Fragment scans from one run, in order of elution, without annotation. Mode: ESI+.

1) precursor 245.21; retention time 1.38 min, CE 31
113.13 9
115.15 33
127.15 7
139.18 6
157.14 95
158.19 23
172.25 7
175.14 100
176.24 8
203.16 8
214.13 85
215.15 8
227.14 7

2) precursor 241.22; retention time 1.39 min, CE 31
84.13 20
98.18 4
128.19 30
144.15 15
168.05 4
196.11 100
197.10 10
213.19 6
222.08 6
223.09 7
241.14 7

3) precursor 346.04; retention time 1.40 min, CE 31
152.09 100

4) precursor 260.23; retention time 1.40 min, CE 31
84.14 21
129.15 100
130.18 6
147.09 14
197.22 4
213.06 4
241.09 50
242.12 26
243.16 65

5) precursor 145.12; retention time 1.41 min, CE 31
85.11 100
86.17 6
103.18 4
127.07 41

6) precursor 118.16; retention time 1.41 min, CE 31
72.11 100

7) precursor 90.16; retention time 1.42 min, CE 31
61.04 14
61.98 74
72.13 100
73.21 6
90.15 4

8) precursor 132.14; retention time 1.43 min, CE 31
86.15 100

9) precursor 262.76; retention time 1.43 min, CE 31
86.18 6
131.11 6
132.08 100
172.99 17
186.97 20
206.22 3
213.10 5
217.02 7
230.94 47
235.20 3
244.11 6
245.17 13
248.75 4
253.90 3

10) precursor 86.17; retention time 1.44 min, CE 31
69.17 100

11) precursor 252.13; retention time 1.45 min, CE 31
136.07 37
162.10 31
188.07 7
192.09 12
206.06 57
207.16 5
234.08 100
235.11 11

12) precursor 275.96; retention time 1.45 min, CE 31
145.15 22
258.12 100

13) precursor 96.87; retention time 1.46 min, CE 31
54.52 13
56.26 15
69.19 94
79.20 100

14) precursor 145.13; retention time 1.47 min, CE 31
85.12 100
86.13 7
99.16 3
103.16 5
127.09 49

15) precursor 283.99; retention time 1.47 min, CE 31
152.17 100

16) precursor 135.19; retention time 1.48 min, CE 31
89.12 100

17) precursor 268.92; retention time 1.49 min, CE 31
137.16 100

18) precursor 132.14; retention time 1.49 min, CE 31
86.25 100

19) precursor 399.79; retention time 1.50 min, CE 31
164.08 24
166.18 40
237.29 45
268.27 35
281.17 37
313.42 24
314.40 25
316.33 40
321.75 89
328.21 32
330.29 26
347.45 25
355.19 25
356.30 59
367.74 100
381.23 53
382.22 85
383.12 25

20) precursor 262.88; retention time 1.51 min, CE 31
86.19 9
131.24 18
132.20 100
148.20 10
149.08 11
172.55 9
173.18 17
187.09 19
204.05 50
205.34 12
216.07 30
217.08 19
217.98 9
221.29 10
230.95 41
233.87 7
244.01 33
245.07 23

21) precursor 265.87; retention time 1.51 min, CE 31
131.07 8
132.18 48
135.12 26
150.16 7
180.09 21
190.47 13
191.15 100
192.04 14
201.10 5
218.98 27
220.15 9
221.13 6
234.15 5
237.04 6
247.05 29
248.15 15
249.14 7
251.01 22

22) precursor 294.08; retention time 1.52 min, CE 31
276.16 100

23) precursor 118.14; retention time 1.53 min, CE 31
72.13 100

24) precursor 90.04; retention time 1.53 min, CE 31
60.84 8
61.47 17
62.11 35
72.09 100
73.10 6

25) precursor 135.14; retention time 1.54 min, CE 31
89.11 100

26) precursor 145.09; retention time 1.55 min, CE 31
85.14 100
86.15 6
99.09 4
103.09 5
127.06 51

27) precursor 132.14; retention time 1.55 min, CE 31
86.15 100

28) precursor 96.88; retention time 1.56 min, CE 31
55.29 36
56.18 5
67.98 13
69.11 95
79.11 100

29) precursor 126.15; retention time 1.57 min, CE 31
109.20 100

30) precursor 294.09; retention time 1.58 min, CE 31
276.17 100

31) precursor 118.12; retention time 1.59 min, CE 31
72.13 100

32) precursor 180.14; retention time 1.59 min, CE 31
110.07 36
132.23 5
133.10 24
134.12 33
135.14 29
137.12 100
138.20 29
144.99 5
152.22 15
153.17 4
161.19 4
162.22 55
163.24 49
165.07 8
180.11 58

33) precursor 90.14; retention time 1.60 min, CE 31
60.92 4
61.88 77
72.07 100
73.27 4
90.14 3

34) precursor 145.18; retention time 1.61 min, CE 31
85.13 100
86.12 7
103.10 5
127.06 47

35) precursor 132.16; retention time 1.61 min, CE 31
86.13 100

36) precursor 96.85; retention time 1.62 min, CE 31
55.22 25
59.08 7
69.03 100
77.99 4
79.19 30
97.01 7

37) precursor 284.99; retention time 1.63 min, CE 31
153.18 100

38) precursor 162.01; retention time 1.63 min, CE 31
90.10 13
116.06 36
144.01 100

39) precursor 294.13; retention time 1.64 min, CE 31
210.19 7
276.14 100

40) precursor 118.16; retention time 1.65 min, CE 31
72.14 100

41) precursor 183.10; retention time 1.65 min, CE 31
126.13 5
134.20 5
135.13 11
136.11 7
152.01 3
155.03 100
156.11 7
164.11 7
165.05 10
166.00 4
183.14 3

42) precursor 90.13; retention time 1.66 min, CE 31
60.96 5
61.91 73
72.13 100
73.13 12
90.05 5

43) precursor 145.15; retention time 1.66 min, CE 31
85.13 100
86.10 6
99.16 3
103.11 5
127.05 49

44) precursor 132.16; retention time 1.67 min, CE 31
86.15 100

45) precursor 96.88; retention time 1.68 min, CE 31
55.10 20
69.15 100
79.21 46
97.22 9

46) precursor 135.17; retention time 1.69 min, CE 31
89.14 100

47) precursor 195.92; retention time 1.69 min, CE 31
89.18 16
133.11 15
138.19 27
150.13 3
151.07 7
154.14 4
163.93 100
177.06 13
178.07 14
179.07 4

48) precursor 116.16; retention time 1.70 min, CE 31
70.12 100
84.08 8
87.05 4

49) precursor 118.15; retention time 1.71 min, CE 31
72.14 100

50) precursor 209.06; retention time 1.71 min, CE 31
192.04 100

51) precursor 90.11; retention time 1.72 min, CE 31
61.27 22
62.03 84
72.11 100
73.14 7
90.26 5

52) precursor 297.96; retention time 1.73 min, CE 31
152.19 100

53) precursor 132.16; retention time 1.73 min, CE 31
86.22 100

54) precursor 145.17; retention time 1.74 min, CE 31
85.12 100
86.08 6
103.14 5
127.08 45

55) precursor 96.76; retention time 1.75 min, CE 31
55.27 8
68.59 18
69.20 100
79.19 36

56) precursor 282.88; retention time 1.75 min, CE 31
137.05 100

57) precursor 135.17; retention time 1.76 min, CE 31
89.17 100

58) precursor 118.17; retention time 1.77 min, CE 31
72.26 100

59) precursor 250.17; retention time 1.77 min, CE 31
136.08 100
137.09 7
232.15 4

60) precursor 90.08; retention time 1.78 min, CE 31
60.24 4
61.31 24
62.04 63
72.08 100
73.10 8
90.12 3

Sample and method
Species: Rattus norvegicus
Acquired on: Thermo Q Exactive Orbitrap
Run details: material: brain tissue; method: positive mode, reversed phase C18-PFP; chromatography: Reversed phase; ACE Excel 2 C18-PFP (100 x 2.1mm, 2um)
Data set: Cocaine administration and withdrawal
